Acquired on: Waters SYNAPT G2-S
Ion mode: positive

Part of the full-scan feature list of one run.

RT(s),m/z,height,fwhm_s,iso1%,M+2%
265,115.9790,2.5e2,98,-,-
265,158.0030,2.1e2,36,-,-
265,375.8519,2.0e2,45,-,-
269,257.1352,1.9e3,20,-,-
269,138.9899,1.1e3,96,-,-
269,111.9687,8.7e2,279,-,-
269,140.9935,6.0e2,84,-,-
269,479.2802,5.7e2,20,-,-
269,197.9065,5.7e2,40,-,-
269,156.9640,3.6e2,84,-,-
269,407.8198,2.7e2,61,-,-
273,223.9069,9.3e2,133,-,-
273,108.9616,6.9e2,52,-,-
273,101.9402,6.2e2,141,-,-
273,214.9179,5.8e2,213,-,-
273,185.9278,5.3e2,63,-,-
273,192.9285,5.2e2,69,-,-
273,149.9552,4.0e2,101,-,-
273,367.8272,3.2e2,40,-,-
273,169.9127,2.8e2,36,-,-
273,135.0447,2.6e2,63,-,-
273,129.9554,1.6e2,56,-,-
278,181.9328,1.8e3,279,-,-
278,287.9181,6.2e2,172,-,-
278,536.2620,3.1e2,20,-,-
278,206.9515,2.5e2,28,-,-
278,172.8619,2.3e2,51,-,-
278,198.9009,2.3e2,43,-,-
278,203.0520,2.2e2,45,-,-
278,132.9545,2.1e2,28,-,-
278,515.2880,1.9e2,23,-,-
281,210.1146,5.8e2,16,-,-
281,193.9450,4.2e2,23,-,-
281,152.9220,3.4e2,69,-,-
281,139.9631,2.6e2,51,-,-
281,115.9392,2.6e2,28,-,-
281,127.9771,2.5e2,56,-,-
286,286.9208,1.6e3,201,-,-
286,156.8902,1.4e3,251,-,-
286,133.9117,4.6e2,104,-,-
